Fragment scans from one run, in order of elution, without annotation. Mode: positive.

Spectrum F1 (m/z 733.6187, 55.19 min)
mzs: [183.9642, 292.2786, 293.2870, 715.6390]
intensities: [1000, 65, 43, 60]

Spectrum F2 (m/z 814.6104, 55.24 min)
mzs: [124.9994, 127.0037, 184.0728, 185.0766, 186.0772, 187.0807]
intensities: [69, 20, 1000, 407, 388, 69]

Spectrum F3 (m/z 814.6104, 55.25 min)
mzs: [184.0561, 185.1283, 186.0306, 187.0601, 188.0455, 208.0289, 509.5347, 510.4175, 527.4897, 603.8885, 629.6174, 630.6555, 771.7258]
intensities: [1000, 449, 589, 94, 39, 33, 35, 47, 71, 23, 42, 29, 37]

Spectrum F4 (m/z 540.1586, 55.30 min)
mzs: [149.0445, 150.0433, 151.0412, 167.0551, 169.0518, 281.0496, 282.0511, 283.0477, 284.0482, 285.0448, 299.0610, 300.0611, 301.0581, 302.0587, 303.0552, 346.9724, 348.9707, 361.0254, 363.0216, 417.0344, 418.0333, 419.0320]
intensities: [612, 143, 472, 174, 116, 176, 194, 613, 202, 254, 243, 258, 1000, 314, 402, 172, 153, 117, 100, 217, 180, 586]

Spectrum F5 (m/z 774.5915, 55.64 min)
mzs: [183.9864, 340.0301, 508.3637, 509.3571, 650.7189, 675.6094, 676.7191, 746.5759]
intensities: [975, 384, 692, 317, 85, 79, 1000, 93]

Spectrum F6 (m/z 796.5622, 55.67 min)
mzs: [130.9263, 178.9692, 184.0727, 262.1762, 264.2676, 379.3672, 425.2732, 434.8290, 482.0696, 505.7717, 603.7826, 605.3327, 630.9393, 652.5178, 653.5331, 655.5497, 743.1600, 783.5816]
intensities: [28, 26, 1000, 31, 186, 37, 32, 30, 30, 37, 32, 32, 33, 54, 43, 103, 33, 37]

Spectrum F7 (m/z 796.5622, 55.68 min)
mzs: [184.0970, 370.4413, 604.8356, 616.7458, 618.8341, 633.4744, 634.8035, 653.7304, 654.6970, 655.6510, 667.5413]
intensities: [25, 36, 64, 1000, 30, 23, 438, 88, 109, 290, 24]

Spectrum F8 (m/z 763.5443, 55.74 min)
mzs: [91.0543, 93.0696, 124.9996, 184.0728, 185.0765, 186.0771, 187.0803, 280.2984, 378.2773, 385.2727, 386.2759]
intensities: [23, 27, 29, 1000, 303, 239, 26, 35, 32, 122, 154]

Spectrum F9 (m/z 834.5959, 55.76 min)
mzs: [184.1021, 279.1184, 359.7063, 568.1752, 649.6379, 662.5391, 672.6882, 732.8368, 737.4180, 775.7023, 802.4751, 816.5449]
intensities: [1000, 34, 46, 44, 104, 40, 67, 54, 100, 233, 109, 131]

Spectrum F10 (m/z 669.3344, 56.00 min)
mzs: [277.2360, 283.2003, 284.2487, 295.2122, 311.3381, 339.9776, 650.8010, 652.2150, 653.0681]
intensities: [88, 101, 24, 962, 75, 214, 71, 1000, 21]

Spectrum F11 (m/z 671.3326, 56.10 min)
mzs: [277.3201, 295.2863, 296.3685, 297.2685, 340.0012, 341.3405, 342.0324, 651.1420, 653.6657, 654.3838]
intensities: [124, 469, 262, 155, 136, 38, 186, 32, 355, 1000]

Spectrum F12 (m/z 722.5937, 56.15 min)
mzs: [184.0265, 185.0005, 185.9861]
intensities: [1000, 213, 47]

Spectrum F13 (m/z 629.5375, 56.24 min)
mzs: [203.1291, 204.1883, 269.2715, 270.2107, 271.2381, 341.3229, 342.3020, 343.2904, 345.1803, 629.5309]
intensities: [39, 21, 41, 58, 34, 494, 1000, 647, 20, 75]

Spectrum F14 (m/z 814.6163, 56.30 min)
mzs: [184.0062, 185.0399, 186.0612, 319.2961, 673.5765, 771.5972, 786.6271, 797.1472, 800.1318]
intensities: [1000, 502, 137, 68, 312, 402, 69, 27, 45]

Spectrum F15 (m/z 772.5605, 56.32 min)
mzs: [270.1063, 506.3205, 517.6835, 592.7689, 629.7346, 630.6896, 631.5994, 674.5875, 713.5970]
intensities: [36, 29, 63, 41, 399, 205, 1000, 144, 100]

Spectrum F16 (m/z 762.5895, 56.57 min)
mzs: [184.0761, 185.0412, 186.0370, 343.2201, 366.9935, 405.6708, 538.2067, 582.7634, 664.2980, 719.7186]
intensities: [1000, 78, 76, 26, 20, 27, 22, 143, 37, 22]

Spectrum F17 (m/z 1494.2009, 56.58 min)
mzs: [746.6825, 747.6459, 748.6246, 760.6687, 761.6656, 762.6556, 929.6940, 930.7202, 1434.3325]
intensities: [905, 1000, 151, 161, 168, 21, 68, 109, 60]

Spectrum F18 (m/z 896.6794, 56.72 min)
mzs: [187.2129, 238.0016, 260.1441, 274.0650, 482.2809, 483.4716, 588.8146, 642.5158, 704.1818, 711.5598, 712.3058, 736.2910, 782.6901, 798.5425, 809.5299, 814.6357, 826.8600, 836.7042, 837.7473, 862.7240, 877.8334, 878.7025]
intensities: [164, 199, 174, 273, 210, 215, 249, 248, 319, 600, 214, 183, 258, 434, 1000, 436, 299, 480, 219, 279, 337, 486]

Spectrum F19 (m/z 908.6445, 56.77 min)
mzs: [274.1787, 281.1164, 356.1600, 386.3307, 463.2065, 575.9115, 590.5817, 604.4566, 648.7666, 659.8411, 698.0223, 701.7103, 795.7367, 827.8856, 848.6304, 849.7516, 851.5819, 852.6627, 865.6523, 873.1334, 890.8575, 891.8087]
intensities: [119, 154, 140, 126, 122, 148, 112, 136, 154, 136, 219, 116, 215, 142, 236, 122, 150, 1000, 153, 237, 747, 250]

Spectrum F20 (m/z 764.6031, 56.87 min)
mzs: [124.9997, 184.0731, 185.0767, 186.0774]
intensities: [40, 1000, 238, 103]

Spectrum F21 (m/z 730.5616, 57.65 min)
mzs: [339.2756, 340.2765, 341.2726, 365.2678, 366.3723, 390.2846, 391.2602, 392.2502, 589.5896, 711.6691, 712.5873]
intensities: [129, 209, 103, 23, 21, 627, 1000, 583, 267, 42, 266]

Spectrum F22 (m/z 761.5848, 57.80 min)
mzs: [184.0115, 185.1115, 266.3134, 267.2995, 292.2913, 293.7714, 296.2390, 320.2985, 321.3646, 663.8783, 717.2051, 718.2930, 744.5262]
intensities: [1000, 110, 109, 62, 41, 32, 30, 55, 35, 20, 56, 56, 25]

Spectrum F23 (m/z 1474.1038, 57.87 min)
mzs: [361.1471, 362.2593, 392.3972, 393.4346, 394.3276, 579.6250, 580.6351, 581.6733, 720.5894, 721.6754, 722.6434, 734.5822, 746.7314, 752.6017, 753.6281, 754.7277, 972.2740, 973.1766, 1017.5427, 1057.6708, 1415.8499, 1447.2772]
intensities: [112, 41, 225, 138, 29, 607, 671, 166, 365, 198, 257, 31, 44, 360, 1000, 386, 137, 49, 44, 46, 33, 41]

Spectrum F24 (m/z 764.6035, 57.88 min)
mzs: [184.0124, 185.0320, 186.0993, 311.2686, 623.6512, 720.4197, 721.3611]
intensities: [1000, 250, 36, 21, 25, 43, 49]

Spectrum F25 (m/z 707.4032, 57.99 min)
mzs: [184.0287, 186.2187, 266.2922, 279.1986, 289.2245, 313.3683, 321.2774, 322.0293, 331.3853, 333.3997, 371.0878, 439.2766, 453.2782, 467.4328, 530.4019, 535.6675, 587.7059, 590.7117, 593.8865, 609.6540, 688.2244, 690.3745]
intensities: [126, 72, 115, 48, 120, 43, 51, 292, 69, 631, 232, 156, 51, 87, 84, 111, 304, 34, 132, 371, 171, 1000]

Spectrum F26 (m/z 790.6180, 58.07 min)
mzs: [183.9778, 185.0580, 186.0924, 371.3096, 479.2407, 525.3987, 538.1993, 605.6210, 608.2651, 622.2493, 650.3773, 664.3829, 678.1415, 706.7291, 747.4587]
intensities: [1000, 334, 191, 21, 25, 24, 46, 25, 53, 31, 78, 45, 21, 36, 31]

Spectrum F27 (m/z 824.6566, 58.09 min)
mzs: [184.0937, 186.1692, 361.9913, 399.1906, 540.4186, 558.2809, 644.7238, 655.5033, 662.7418, 663.6567, 750.9844, 765.5083]
intensities: [402, 147, 39, 68, 103, 137, 1000, 80, 562, 70, 156, 67]

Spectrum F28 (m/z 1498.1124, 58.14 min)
mzs: [364.2029, 605.6330, 607.7890, 627.5746, 734.6880, 735.8793, 736.7437, 746.6692, 748.5298, 749.7158, 752.5732, 762.6792, 763.6427, 769.8903, 777.7261, 796.7462, 869.9148, 919.7426, 982.9045, 1249.6643, 1438.3064, 1479.2740]
intensities: [119, 425, 171, 196, 563, 1000, 169, 747, 182, 123, 245, 542, 803, 131, 161, 402, 114, 208, 102, 165, 191, 372]

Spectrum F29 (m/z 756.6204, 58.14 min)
mzs: [121.1020, 146.9814, 176.7868, 184.0723, 264.2688, 282.2097, 331.2816, 363.2821, 365.3052, 366.3075, 367.3111, 368.3232, 392.3158, 548.7543, 551.5017, 573.4832, 614.5557, 615.5606, 618.9543, 656.5398, 658.6043, 697.4781]
intensities: [45, 584, 50, 170, 66, 47, 59, 46, 124, 296, 201, 81, 71, 48, 261, 497, 87, 1000, 52, 55, 56, 305]

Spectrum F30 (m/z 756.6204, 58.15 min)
mzs: [348.3622, 365.3299, 366.2435, 367.7133, 389.2161, 390.3168, 391.2652, 392.4785, 429.1040, 472.2664, 490.1276, 573.7244, 575.6367, 576.7540, 613.8175, 614.6116, 615.6868, 658.5002, 660.0751, 697.6134, 738.1327, 738.8121]
intensities: [34, 35, 24, 71, 25, 76, 67, 37, 24, 37, 31, 55, 39, 85, 68, 164, 1000, 73, 28, 498, 75, 159]

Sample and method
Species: Mus musculus
Instrument: LTQ Orbitrap Velos
Treatment: West Nile virus E218A mutant
Extract: MPLEx chloroform/methanol, lipid phase
Time: 4 days
Method: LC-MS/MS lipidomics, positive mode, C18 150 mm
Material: brain cortex
Strain: C57BL/6J
Project: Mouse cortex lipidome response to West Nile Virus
